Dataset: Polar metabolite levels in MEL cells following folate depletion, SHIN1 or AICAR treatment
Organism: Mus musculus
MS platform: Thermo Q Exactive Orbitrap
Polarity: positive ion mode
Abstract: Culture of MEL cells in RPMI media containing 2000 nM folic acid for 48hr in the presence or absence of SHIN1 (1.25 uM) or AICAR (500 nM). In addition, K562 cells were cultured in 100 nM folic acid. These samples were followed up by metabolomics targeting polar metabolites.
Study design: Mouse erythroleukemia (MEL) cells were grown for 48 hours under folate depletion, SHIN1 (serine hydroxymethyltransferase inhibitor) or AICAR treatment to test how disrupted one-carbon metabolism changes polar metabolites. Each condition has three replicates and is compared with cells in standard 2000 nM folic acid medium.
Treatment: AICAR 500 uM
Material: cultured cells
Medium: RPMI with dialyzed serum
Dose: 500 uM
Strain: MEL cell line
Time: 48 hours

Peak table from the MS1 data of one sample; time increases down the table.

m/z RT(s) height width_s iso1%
354.044 475 3.7e5 24 8
218.114 475 3.4e5 18 -
158.154 475 3.4e5 75 -
302.136 475 3.2e5 18 -
178.059 475 2.8e5 9 -
236.014 477 6.5e5 21 -
111.017 477 6.0e5 16 -
90.032 477 5.6e5 16 -
239.078 477 3.7e5 16 -
192.098 477 2.9e5 14 -
208.093 477 2.5e5 18 -
146.165 479 2.1e6 16 8
201.087 479 1.1e6 27 -
186.160 479 6.5e5 25 -
123.041 479 6.4e5 34 -
128.107 479 4.4e5 53 -
89.038 479 4.1e5 9 -
158.165 479 3.8e5 30 -
295.088 479 3.0e5 13 -
124.087 479 2.9e5 64 -
289.103 479 2.9e5 17 -
119.082 479 2.9e5 46 -
188.103 479 2.8e5 25 -
255.098 480 3.6e5 13 -
417.210 480 3.4e5 11 11
205.082 481 1.1e6 21 -
202.071 481 9.5e5 18 -
261.083 481 9.3e5 8 10
147.023 481 8.8e5 14 -
250.092 481 7.7e5 18 -
212.056 481 7.6e5 11 -
230.114 481 6.5e5 21 -
276.196 481 6.0e5 64 27
244.079 481 6.0e5 25 -
194.118 481 4.4e5 75 -
299.088 481 2.9e5 9 -
138.055 481 2.8e5 39 -
317.098 483 6.3e5 10 -
269.077 483 3.5e5 19 -
261.144 483 3.1e5 23 -
304.083 483 3.1e5 14 -
297.094 483 2.5e5 10 -
195.038 484 1.3e6 14 -
126.103 484 1.3e6 16 -
136.062 484 5.1e5 75 -
141.030 484 4.3e5 16 -
236.077 484 3.2e5 18 -
252.108 484 2.8e5 29 -
281.098 484 2.6e5 23 -
232.043 484 2.5e5 11 -
350.102 485 5.9e5 9 -
243.098 486 2.4e6 14 11
380.149 486 1.1e6 9 19
213.124 486 9.8e5 23 -
229.043 486 7.9e5 14 -
366.133 486 5.9e5 10 20
240.108 486 5.9e5 11 -
259.093 486 5.4e5 13 -
163.072 486 5.0e5 25 -
365.082 486 3.6e5 10 -
194.041 486 3.3e5 14 -
308.098 486 3.2e5 28 -
276.119 486 3.1e5 14 -
145.061 486 2.5e5 48 -
227.108 486 2.5e5 9 -
287.088 487 1.3e6 10 14
315.082 487 1.2e6 11 -
398.131 487 6.6e5 10 18
405.570 487 5.9e5 13 31
313.053 487 4.2e5 13 -
279.046 488 9.6e5 13 19
166.046 488 6.4e5 11 -
189.051 488 5.2e5 16 -
172.058 488 5.1e5 14 -
329.111 488 4.1e5 17 6
218.988 488 4.0e5 14 -
344.116 488 3.8e5 9 -
193.083 488 3.7e5 11 -
246.022 488 3.7e5 14 -
199.624 488 3.5e5 14 -
215.055 488 3.4e5 14 -
592.996 488 3.0e5 9 -
188.019 488 2.8e5 25 -
187.035 488 2.7e5 20 -
832.112 488 2.6e5 11 -
205.046 488 2.5e5 11 -
158.093 491 1.0e6 21 -
146.045 491 9.3e5 41 -
276.066 491 8.0e5 9 13
442.979 491 7.5e5 13 -
188.036 491 4.8e5 14 -
262.105 491 3.7e5 13 -
377.141 491 3.5e5 10 -
338.101 491 3.4e5 9 -
416.555 491 2.8e5 11 56
272.126 491 2.8e5 24 -
244.129 493 1.3e6 18 12
171.070 493 1.1e6 16 -
172.075 493 1.0e6 14 -
74.024 493 7.7e5 14 -
194.049 493 6.3e5 11 -
156.040 493 5.3e5 14 -
100.112 493 4.3e5 16 -
172.008 493 3.0e5 11 -
173.067 495 1.4e6 14 -
77.027 495 1.3e6 16 -
117.066 495 1.3e6 27 -
225.048 495 1.2e6 14 -
174.071 495 9.8e5 16 -
78.037 495 7.8e5 14 -
107.066 495 6.2e5 16 -
383.155 495 4.9e5 10 -
173.074 495 4.5e5 14 -
75.026 495 4.5e5 16 -
130.159 495 3.5e5 55 -
173.059 495 3.3e5 11 -
333.031 495 2.7e5 8 -
306.130 495 2.7e5 15 -
301.067 497 7.6e5 11 13
199.072 497 6.3e5 20 -
236.150 497 5.5e5 16 -
139.050 497 5.1e5 18 -
204.064 497 4.0e5 11 -
181.009 497 3.9e5 20 -
423.118 497 3.2e5 9 -
950.823 497 3.1e5 18 143
260.077 497 3.0e5 42 -
149.035 497 2.6e5 9 -
224.113 497 2.4e5 9 -
296.098 500 1.8e6 14 -
279.119 500 1.2e6 12 -
292.067 500 1.1e6 20 -
174.076 500 8.8e5 14 -
347.089 500 7.4e5 11 28
172.077 500 6.3e5 16 -
121.040 500 5.6e5 14 -
352.088 500 4.8e5 25 -
271.056 500 4.7e5 11 -
226.092 500 3.0e5 16 -
212.106 500 3.0e5 11 -
365.099 500 2.9e5 11 40
247.129 502 2.3e6 14 11
180.087 502 1.7e6 32 -
232.082 502 1.5e6 25 12
162.076 502 1.5e6 39 -
177.088 502 1.3e6 14 -
150.076 502 1.0e6 18 -
168.077 502 7.0e5 16 -
216.051 502 6.2e5 16 -
235.030 502 3.0e5 16 -
117.074 502 2.6e5 23 -
212.085 502 2.5e5 25 -
234.077 504 2.2e6 34 -
269.040 504 1.9e6 9 8
369.114 504 1.3e6 24 14
321.093 504 8.5e5 12 18
431.089 504 8.4e5 10 21
88.039 504 7.9e5 14 -
173.021 504 7.7e5 9 -
458.131 504 6.4e5 8 -
248.077 504 6.0e5 27 -
189.037 504 5.7e5 9 -
455.047 504 4.7e5 9 24
227.103 504 4.6e5 18 -
171.040 504 4.4e5 23 -
424.122 504 4.3e5 7 -
336.077 504 4.1e5 14 7
98.984 504 4.0e5 9 -
400.126 504 3.9e5 17 -
221.077 504 3.7e5 20 -
413.063 504 3.6e5 10 -
245.113 504 3.5e5 20 -
250.056 504 3.3e5 7 -
464.134 504 3.3e5 9 34
373.088 504 3.2e5 20 -
315.038 504 3.2e5 14 -
271.093 504 3.1e5 23 -
384.150 504 3.0e5 10 -
392.119 504 2.9e5 22 -
300.071 504 2.5e5 20 -
319.009 505 2.0e6 10 11
337.020 505 8.6e5 15 5
311.029 505 7.6e5 15 6
447.066 505 6.4e5 11 19
450.091 505 5.9e5 8 -
263.088 505 5.0e5 22 -
391.081 505 4.7e5 8 40
301.103 505 3.4e5 25 -
302.087 505 3.2e5 18 -
334.983 505 3.0e5 9 -
331.114 505 2.7e5 14 -
220.082 506 2.0e6 20 10
332.065 506 1.9e6 11 9
281.068 506 1.3e6 15 11
275.088 506 1.3e6 28 13
119.034 506 1.3e6 11 -
293.098 506 1.2e6 16 12
297.027 506 1.0e6 10 4
278.087 506 1.0e6 19 12
137.045 506 9.2e5 11 -
297.040 506 8.7e5 11 3
143.045 506 8.2e5 16 -
214.071 506 8.1e5 16 -
442.117 506 7.1e5 10 6
458.078 506 6.0e5 6 -
304.114 506 5.5e5 19 -
284.077 506 4.4e5 18 6
172.024 506 4.3e5 23 -
266.087 506 4.3e5 19 -
263.057 506 4.1e5 16 -
235.063 506 3.9e5 20 -
288.083 506 3.8e5 14 -
352.056 506 3.7e5 9 -
223.027 506 3.4e5 9 -
91.039 506 3.3e5 9 -
291.083 506 3.1e5 23 -
335.109 506 3.1e5 22 -
441.121 506 3.0e5 11 -
378.114 506 3.0e5 11 -
315.119 506 2.9e5 11 -
280.072 506 2.8e5 15 -
382.115 506 2.7e5 14 -
222.061 506 2.7e5 11 -
257.077 508 1.4e6 15 15
390.097 508 5.4e5 10 -
259.006 508 4.3e5 10 -
236.077 509 9.7e5 16 -
147.077 509 8.4e5 41 -
213.088 509 8.1e5 14 -
268.066 509 6.0e5 14 -
349.077 509 5.2e5 14 -
182.045 509 3.3e5 18 -
230.066 509 3.3e5 50 -
152.072 509 2.5e5 16 -
298.077 510 6.8e5 11 -
190.071 511 2.2e6 11 -
319.023 511 1.4e6 17 9
495.140 511 1.3e6 16 22
302.053 511 1.3e6 17 -
156.029 511 9.4e5 23 -
351.104 511 9.3e5 14 -
276.072 511 7.5e5 18 -
291.119 511 6.7e5 23 17
208.082 511 6.5e5 23 -
403.128 511 6.2e5 14 31
372.141 511 6.2e5 17 9
273.072 511 5.9e5 17 -
272.088 511 5.3e5 15 -
200.056 511 4.8e5 25 -
338.108 511 3.6e5 16 -
418.146 511 3.6e5 9 -
144.982 511 3.5e5 27 -
319.077 511 3.4e5 14 -
471.127 511 3.3e5 8 -
286.104 511 3.3e5 16 -
104.111 511 3.0e5 20 -
318.027 511 2.9e5 17 -
273.108 511 2.8e5 18 -
104.103 511 2.8e5 11 -
289.103 511 2.7e5 25 -
345.188 511 2.5e5 14 -
264.072 511 2.5e5 22 -
273.022 511 2.4e5 15 -
325.031 512 6.2e5 14 -
201.016 513 1.8e6 14 -
247.140 513 1.2e6 14 -
191.067 513 9.3e5 23 -
200.017 513 8.0e5 25 -
194.066 513 5.8e5 16 -
260.161 513 5.8e5 13 -
259.104 513 4.0e5 8 -
222.998 513 3.9e5 9 -
330.130 513 3.7e5 15 -
282.118 513 3.4e5 11 -
174.088 513 3.3e5 27 -
355.075 513 3.2e5 9 -
574.096 513 3.0e5 9 -
324.093 513 2.7e5 24 -
288.071 513 2.6e5 12 -
285.047 514 3.1e5 6 -
308.079 516 2.4e6 6 11
291.052 516 2.2e6 6 8
338.342 516 2.0e6 20 23
202.035 516 1.7e6 9 -
160.024 516 1.7e6 20 -
407.094 516 1.6e6 10 13
374.070 516 1.6e6 9 -
176.092 516 1.6e6 20 -
334.077 516 1.4e6 24 -
204.051 516 1.4e6 11 -
198.098 516 1.4e6 9 -
232.043 516 1.3e6 11 -
231.098 516 1.3e6 36 -
178.035 516 1.3e6 25 -
313.034 516 1.3e6 6 11
129.018 516 1.3e6 9 -
130.050 516 1.3e6 23 -
201.051 516 1.2e6 11 -
190.035 516 1.2e6 14 -
208.046 516 1.2e6 11 -
180.051 516 1.1e6 9 -
162.040 516 1.1e6 25 -
338.051 516 1.1e6 6 -
183.077 516 9.8e5 14 -
175.024 516 9.7e5 9 -
184.108 516 8.9e5 14 -
210.061 516 8.4e5 9 -
342.080 516 8.3e5 10 -
122.071 516 7.8e5 11 -
340.047 516 7.6e5 7 -
319.114 516 7.3e5 11 -
245.066 516 7.1e5 25 -
342.120 516 6.7e5 6 5
336.054 516 6.5e5 8 -
261.072 516 6.3e5 16 -
177.051 516 6.3e5 11 -
363.121 516 6.3e5 9 23
194.085 516 6.2e5 78 -
209.077 516 6.1e5 14 -
164.056 516 6.1e5 14 -
446.054 516 6.0e5 6 -
294.082 516 6.0e5 22 -
153.066 516 5.9e5 16 -
214.032 516 5.7e5 23 -
158.045 516 5.4e5 23 -
258.045 516 5.1e5 9 -
307.082 516 5.0e5 6 -
176.056 516 5.0e5 16 -
128.034 516 4.9e5 46 -
346.125 516 4.8e5 11 -
220.095 516 4.8e5 11 -
118.050 516 4.8e5 43 -
215.067 516 4.8e5 23 -
226.180 516 4.7e5 71 -
444.057 516 4.6e5 6 -
290.056 516 4.6e5 7 -
264.108 516 4.6e5 23 -
218.066 516 4.6e5 20 -
207.098 516 4.4e5 23 -
206.066 516 4.2e5 25 -
308.091 516 4.2e5 20 -
157.013 516 3.9e5 18 -
342.044 516 3.6e5 7 -
448.052 516 3.6e5 6 -
263.000 516 3.5e5 9 -
332.076 516 3.5e5 7 -
317.098 516 3.2e5 10 -
306.082 516 3.2e5 22 -
117.018 516 3.2e5 18 -
250.050 516 3.1e5 11 -
318.081 516 3.0e5 15 -
329.008 516 3.0e5 7 -
393.051 516 2.9e5 5 -
119.082 516 2.8e5 9 -
209.056 516 2.8e5 9 -
189.051 516 2.8e5 14 -
274.056 516 2.8e5 14 -
412.049 516 2.6e5 9 -
420.076 516 2.5e5 8 -
312.038 516 2.5e5 6 -
363.104 516 2.5e5 19 -
263.076 516 2.4e5 7 -
391.054 516 2.4e5 5 -
275.040 516 2.4e5 8 -
322.107 517 8.7e5 8 -
360.140 517 5.4e5 14 -
347.076 517 5.2e5 8 -
256.043 517 3.0e5 8 -
252.144 518 1.8e6 68 -
230.027 518 1.8e6 11 -
314.085 518 1.7e6 8 10
401.215 518 1.5e6 14 18
159.040 518 1.4e6 14 -
191.103 518 1.3e6 11 -
238.092 518 1.1e6 11 -
138.600 518 1.0e6 9 -
260.172 518 9.7e5 9 -
244.093 518 8.8e5 11 -
230.114 518 8.1e5 14 -
366.115 518 7.0e5 17 13
230.077 518 5.4e5 9 -
236.113 518 5.3e5 11 -
216.581 518 5.0e5 11 -
398.093 518 4.9e5 14 -
212.056 518 4.0e5 9 -
275.135 518 3.7e5 14 -
84.045 518 3.6e5 25 -
299.038 518 3.4e5 9 -
354.084 518 3.1e5 9 -
189.985 518 3.1e5 9 -
268.104 518 2.8e5 26 -
410.110 518 2.4e5 7 -
402.145 519 3.9e5 13 10
248.113 520 5.1e5 9 -
251.051 521 2.9e5 8 -
274.092 522 1.9e6 20 -
218.114 522 1.6e6 14 -
107.066 522 9.0e5 16 -
401.124 522 3.4e5 13 -
297.070 522 2.9e5 22 -
